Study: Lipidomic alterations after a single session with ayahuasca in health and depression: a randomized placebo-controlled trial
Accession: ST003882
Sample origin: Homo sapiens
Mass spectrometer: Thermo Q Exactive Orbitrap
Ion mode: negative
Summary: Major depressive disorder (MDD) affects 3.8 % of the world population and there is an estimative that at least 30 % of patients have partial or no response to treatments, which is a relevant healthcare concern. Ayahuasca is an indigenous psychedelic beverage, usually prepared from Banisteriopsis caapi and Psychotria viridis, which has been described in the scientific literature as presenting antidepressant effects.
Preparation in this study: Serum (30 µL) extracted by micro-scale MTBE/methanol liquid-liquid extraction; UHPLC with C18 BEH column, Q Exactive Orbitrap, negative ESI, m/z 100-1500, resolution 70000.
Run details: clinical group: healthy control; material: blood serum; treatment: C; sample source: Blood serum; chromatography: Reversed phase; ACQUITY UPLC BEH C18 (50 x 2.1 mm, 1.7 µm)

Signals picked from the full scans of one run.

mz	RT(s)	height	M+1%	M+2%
243.9531	365	9.7e4	-	-
122.0328	365	9.1e4	-	-
140.9863	365	9.0e4	-	-
189.0073	365	7.8e4	-	-
248.0798	365	1.2e5	-	-
424.8562	365	9.3e4	-	-
298.2467	365	8.0e4	-	-
327.2539	365	7.9e4	-	-
178.0954	366	1.1e5	-	-
173.0455	366	8.9e4	-	-
469.3111	366	7.9e4	-	-
255.1239	367	8.7e4	-	-
480.3094	368	1.4e5	-	-
300.0807	368	9.7e4	-	-
572.8045	368	8.9e4	-	-
832.5704	368	8.6e4	-	-
358.9513	368	8.3e4	-	-
139.0230	368	7.9e4	-	-
185.0278	369	8.5e4	-	-
206.9804	369	8.4e4	-	-
334.9928	369	8.3e4	-	-
539.3456	369	8.0e4	-	-
116.9209	369	7.8e4	-	-
343.0370	370	4.4e5	-	-
361.0117	370	1.3e5	-	-
234.9286	370	1.0e5	-	-
413.2205	370	8.5e4	-	-
352.9486	370	8.4e4	-	-
261.1343	370	8.1e4	-	-
568.9478	370	8.0e4	-	-
118.0411	370	9.1e4	-	-
619.3003	372	8.9e4	-	-
336.9518	372	8.6e4	-	-
410.1620	373	8.8e4	-	-
141.0626	374	1.2e5	-	-
465.2797	374	1.2e5	-	-
147.9629	375	2.0e5	-	-
146.9598	375	1.6e5	-	-
604.3620	376	1.3e5	-	-
217.0171	376	1.2e5	-	-
257.1395	376	1.2e5	-	-
569.2223	376	9.8e4	-	-
231.0872	376	8.2e4	-	-
465.3516	376	8.2e4	-	-
403.1968	376	8.0e4	-	-
216.9874	376	1.3e5	-	-
276.9313	376	1.1e5	-	-
415.2335	376	8.9e4	-	-
183.0047	376	8.3e4	-	-
145.0869	378	8.9e4	-	-
213.1134	378	8.8e4	-	-
259.1188	378	9.5e4	-	-
352.9485	378	9.5e4	-	-
167.0713	378	8.4e4	-	-
161.0455	378	8.3e4	-	-
334.9928	379	9.3e4	-	-
211.9313	380	1.1e5	-	-
403.3067	381	2.5e5	25	-
216.9888	381	1.7e5	-	-
125.8999	381	8.1e4	-	-
469.8851	381	1.6e5	-	-
146.9182	381	8.6e4	-	-
479.3228	381	8.0e4	-	-
407.2822	381	7.7e4	-	-
146.9601	382	1.4e5	-	-
364.9279	382	1.0e5	-	-
343.1758	382	8.8e4	-	-
146.9610	383	1.2e5	-	-
229.1442	383	9.4e4	-	-
513.3030	383	8.9e4	-	-
329.1605	383	8.1e4	-	-
347.8782	384	1.1e5	-	-
142.0121	384	9.5e4	-	-
387.2023	384	9.0e4	-	-
122.0329	384	7.9e4	-	-
217.0878	384	1.5e5	-	-
336.8937	384	1.0e5	-	-
355.9777	385	4.4e5	-	-
217.0900	385	1.2e5	-	-
221.9993	385	9.7e4	-	-
636.3485	385	9.2e4	-	-
122.0248	385	8.0e4	-	-
424.8562	386	1.0e5	-	-
412.9503	386	9.0e4	-	-
183.0330	386	8.9e4	-	-
357.1917	386	8.8e4	-	-
838.5598	386	1.3e5	-	-
230.0280	386	1.2e5	-	-
406.9361	386	1.0e5	-	-
318.0367	386	1.0e5	-	-
225.1133	386	9.2e4	-	-
372.8654	386	9.1e4	-	-
300.2626	386	8.7e4	-	-
171.0200	387	1.1e5	-	-
283.1915	387	9.8e4	-	-
448.8462	387	8.0e4	-	-
222.9765	388	8.5e4	-	-
403.1968	388	8.2e4	-	-
141.0123	389	2.1e5	-	-
141.0610	389	1.4e5	-	-
603.2512	389	8.1e4	-	-
407.2820	390	8.3e4	-	-
300.0807	392	9.3e4	-	-
301.1656	392	7.8e4	-	-
393.9048	393	1.4e5	-	-
449.2037	393	8.0e4	-	-
173.0454	394	1.1e5	-	-
188.9718	394	8.9e4	-	-
285.2072	394	8.0e4	-	-
216.9168	395	1.5e5	-	-
225.1133	395	8.8e4	-	-
285.1346	395	8.6e4	-	-
479.3228	395	8.2e4	-	-
243.9531	395	8.1e4	-	-
117.0557	395	7.8e4	-	-
522.2387	396	9.7e4	-	-
451.8751	396	8.9e4	-	-
401.2181	397	1.0e5	-	-
215.1650	397	7.8e4	-	-
141.0112	397	2.7e5	-	-
146.9598	397	1.7e5	-	-
311.2955	397	1.4e5	-	-
259.1551	397	9.4e4	-	-
539.3455	397	9.3e4	-	-
271.2280	397	8.9e4	-	-
580.3620	398	2.2e5	-	-
253.1443	398	8.9e4	-	-
175.0975	398	8.1e4	-	-
216.9889	399	1.2e5	-	-
490.8728	399	9.5e4	-	-
140.9862	399	9.4e4	-	-
329.1605	399	1.0e5	-	-
237.9505	399	1.0e5	-	-
131.0613	399	8.0e4	-	-
465.2798	400	1.2e5	-	-
286.9508	400	1.0e5	-	-
301.0779	400	9.8e4	-	-
116.9209	400	7.8e4	-	-
157.0354	401	9.3e4	-	-
508.8125	401	8.5e4	-	-
274.9621	401	8.1e4	-	-
492.9621	401	8.0e4	-	-
188.8975	402	2.6e5	-	-
204.0263	402	1.4e5	-	-
185.0278	402	7.8e4	-	-
140.9717	402	1.4e5	-	-
161.0455	402	8.8e4	-	-
229.1078	402	8.7e4	-	-
217.0903	403	1.2e5	-	-
396.1462	403	8.5e4	-	-
563.2752	404	7.7e4	-	-
142.9097	405	1.1e5	-	-
125.0431	405	1.4e5	-	-
465.3516	405	8.6e4	-	-
413.2200	405	7.9e4	-	-
423.3843	406	1.2e5	-	-
299.1498	406	1.1e5	-	-
371.1703	406	8.3e4	-	-
356.9770	407	1.0e5	-	-
597.2556	407	8.3e4	-	-
147.9701	407	8.2e4	-	-
280.2363	407	7.9e4	-	-
391.3055	407	9.4e4	-	-
257.2394	408	9.0e4	-	-
817.5790	408	8.8e4	-	-
171.0199	409	7.7e4	-	-
508.3567	411	9.7e4	-	-
407.2819	411	9.3e4	-	-
175.0975	411	7.8e4	-	-
111.0200	411	7.7e4	-	-
465.2797	413	1.4e5	-	-
217.0903	413	1.2e5	-	-
141.0627	413	1.0e5	-	-
249.1496	413	8.0e4	-	-
255.9605	413	7.9e4	-	-
141.0111	413	2.6e5	-	-
243.1963	413	7.8e4	-	-
297.2800	414	2.0e5	-	-
336.8938	414	1.1e5	-	-
457.9982	414	1.0e5	-	-
469.3109	414	7.7e4	-	-
248.0799	415	1.1e5	-	-
173.0455	415	8.0e4	-	-
286.9507	415	8.8e4	-	-
113.0608	416	1.1e5	-	-
255.1238	417	9.4e4	-	-
245.1031	417	9.2e4	-	-
424.8564	418	8.4e4	-	-
130.9922	419	1.8e5	-	-
146.9707	419	1.5e5	-	-
274.9620	419	9.3e4	-	-
259.1188	419	9.0e4	-	-
183.0047	419	8.8e4	-	-
127.0764	420	9.3e4	-	-
298.1561	420	8.4e4	-	-
118.0411	420	9.6e4	-	-
165.0407	420	9.6e4	-	-
480.3098	421	2.1e5	-	-
300.2626	421	1.0e5	-	-
375.1661	421	8.6e4	-	-
259.1553	421	8.1e4	-	-
636.3492	422	4.9e5	42	-
513.3031	422	9.4e4	-	-
122.0328	422	8.3e4	-	-
530.3017	423	1.6e5	-	-
186.1136	423	1.2e5	-	-
369.3009	423	1.0e5	-	-
211.9313	423	8.6e4	-	-
147.0132	423	8.0e4	-	-
540.3285	424	2.5e5	-	-
225.1133	424	1.0e5	-	-
283.1916	424	8.8e4	-	-
229.0447	424	8.2e4	-	-
625.2370	424	7.8e4	-	-
712.3353	425	1.3e5	-	-
291.0076	425	9.3e4	-	-
593.2773	425	8.7e4	-	-
219.9991	425	8.0e4	-	-
569.2221	426	1.1e5	-	-
568.2264	426	1.0e5	-	-
140.9736	426	9.3e4	-	-
445.2574	426	8.7e4	-	-
229.1079	426	8.3e4	-	-
395.2743	426	1.2e5	-	-
457.9981	426	9.6e4	-	-
280.2362	426	8.1e4	-	-
492.2471	427	1.2e5	-	-
270.2522	427	9.7e4	-	-
403.3066	427	9.2e4	-	-
572.8045	427	8.0e4	-	-
393.2778	428	2.8e5	-	-
178.9631	428	1.0e5	-	-
233.9784	428	1.1e5	-	-
424.8561	429	9.8e4	-	-
140.9862	430	8.5e4	-	-
274.9621	430	8.2e4	-	-
361.0119	430	8.0e4	-	-
328.9589	431	3.7e5	-	-
389.1819	431	9.4e4	-	-
617.3225	431	8.2e4	-	-
407.2653	431	8.2e4	-	-
301.1656	431	8.1e4	-	-
255.9603	431	7.9e4	-	-
117.0557	431	8.4e4	-	-
131.0713	432	9.9e4	-	-
259.1188	432	8.7e4	-	-
169.0169	433	8.8e4	-	-
465.2798	433	1.5e5	-	-
216.9877	433	1.2e5	-	-
146.9720	434	2.0e5	-	-
145.0869	434	8.1e4	-	-
218.9633	435	1.1e5	-	-
142.9097	436	8.1e4	-	-
356.9768	436	1.1e5	-	-
347.8783	436	9.5e4	-	-
127.9965	437	1.1e5	-	-
817.5787	437	8.7e4	-	-
662.3651	438	1.1e5	-	-
141.0111	439	2.8e5	-	-
146.9600	439	1.7e5	-	-
123.0564	439	1.0e5	-	-
142.0121	439	8.8e4	-	-
406.9364	439	8.2e4	-	-
508.3565	439	8.1e4	-	-
375.2934	439	7.9e4	-	-
146.9609	440	1.2e5	-	-
357.1918	440	9.8e4	-	-
375.1659	441	8.7e4	-	-
257.2396	441	8.2e4	-	-
572.8051	441	8.0e4	-	-
300.0808	441	1.1e5	-	-
187.1340	441	9.2e4	-	-
175.0975	441	8.5e4	-	-
216.9193	442	1.3e5	-	-
229.1443	442	9.3e4	-	-
410.1623	443	7.7e4	-	-
336.9521	444	8.9e4	-	-
361.1869	444	8.9e4	-	-
202.0293	444	2.3e5	-	-
183.0329	444	9.3e4	-	-
217.1081	444	8.5e4	-	-
415.2337	444	7.9e4	-	-
165.0193	444	7.7e4	-	-
372.8656	445	1.0e5	-	-
165.0408	445	9.2e4	-	-
189.9795	446	2.5e5	-	-
141.0123	446	2.1e5	-	-
216.9168	447	1.3e5	-	-
159.1026	447	1.3e5	-	-
125.0431	447	9.7e4	-	-
406.9360	447	8.3e4	-	-
270.8986	447	1.8e5	-	-
134.8651	447	1.7e5	-	-
257.1031	447	1.1e5	-	-
156.9809	447	9.7e4	-	-
345.1554	447	9.5e4	-	-
231.0873	447	9.4e4	-	-
465.0384	447	8.0e4	-	-
213.1134	447	7.7e4	-	-
217.0897	448	1.5e5	-	-
542.3004	448	9.7e4	-	-
125.8998	448	8.6e4	-	-
250.9815	449	5.2e5	-	-
217.0170	449	1.3e5	-	-
141.0243	449	1.3e5	-	-
161.0455	449	1.2e5	-	-
157.0505	449	1.2e5	-	-
396.9828	449	1.1e5	-	-
227.1290	449	1.1e5	-	-
369.3009	449	9.9e4	-	-
597.2558	449	9.6e4	-	-
163.0400	449	9.3e4	-	-
408.8700	449	8.6e4	-	-
539.3259	449	8.5e4	-	-
188.9718	449	8.0e4	-	-
353.0136	449	4.6e5	25	47
591.2797	449	3.1e5	38	48
619.3001	449	2.2e5	-	-
513.3027	449	1.8e5	36	-
417.5508	449	1.5e5	-	-
155.1077	449	1.2e5	-	-
149.0606	449	9.5e4	-	-
274.9621	449	9.3e4	-	-
452.0731	449	8.9e4	-	-
104.3320	449	8.3e4	-	-
418.9131	449	8.2e4	-	-
122.0247	449	7.8e4	-	-
420.2969	450	4.5e5	26	-
380.0326	450	4.1e5	33	-
209.9341	450	2.2e5	-	-
100.9336	450	2.0e5	-	-
141.0621	450	1.3e5	-	-
116.9209	450	1.3e5	-	-
283.1915	450	1.1e5	-	-
139.0231	450	8.2e4	-	-
154.9440	450	8.0e4	-	-
325.3109	450	8.0e4	-	-
127.0764	450	7.9e4	-	-
689.5575	451	2.5e5	-	-
216.9198	451	1.1e5	-	-
417.1002	451	1.0e5	-	-
372.8654	452	1.3e5	-	-
343.1761	452	9.3e4	-	-
390.2946	452	8.4e4	-	-
433.9554	453	1.0e5	-	-
245.1029	453	1.0e5	-	-
153.0920	454	8.0e4	-	-
423.3842	454	8.2e4	-	-
269.0129	455	9.7e4	-	-
219.9992	455	9.4e4	-	-
141.0112	456	2.8e5	-	-
146.9597	456	1.6e5	-	-
157.0058	456	1.5e5	-	-
145.0869	456	9.1e4	-	-
146.9708	457	1.2e5	-	-
233.9786	457	9.2e4	-	-
316.9251	457	8.1e4	-	-
141.0611	457	1.5e5	-	-
193.0870	457	7.9e4	-	-
234.9288	458	9.9e4	-	-
182.9886	458	8.2e4	-	-
315.1811	460	9.7e4	-	-
331.1763	460	9.1e4	-	-
298.2468	460	8.7e4	-	-
375.1662	460	1.1e5	-	-
131.0713	460	9.9e4	-	-
230.0282	460	8.6e4	-	-
494.8275	460	8.2e4	-	-
165.0407	461	9.2e4	-	-
204.0264	461	8.5e4	-	-
369.3008	461	8.0e4	-	-
391.3156	462	9.9e4	-	-
301.1292	462	8.2e4	-	-
211.9315	462	7.9e4	-	-
253.1443	462	7.8e4	-	-
300.2627	462	7.7e4	-	-
259.1187	463	9.4e4	-	-
287.0448	463	8.2e4	-	-
142.9098	463	8.1e4	-	-
469.8850	464	1.5e5	-	-
118.0411	464	9.3e4	-	-
406.9362	464	9.3e4	-	-
127.0764	464	8.4e4	-	-
396.1460	464	8.2e4	-	-
347.8779	464	8.0e4	-	-
202.0293	465	1.9e5	-	-
343.1760	465	1.2e5	-	-
139.0765	465	9.9e4	-	-
336.8938	465	8.2e4	-	-
430.8354	466	1.5e5	-	-
352.9487	467	1.2e5	-	-
301.1654	467	8.8e4	-	-
361.1867	467	8.5e4	-	-
218.9633	467	8.4e4	-	-
140.9719	468	1.4e5	-	-
171.0663	468	9.0e4	-	-
290.9060	468	8.4e4	-	-
237.9504	468	1.0e5	-	-
255.1239	468	1.0e5	-	-
327.2540	468	9.9e4	-	-
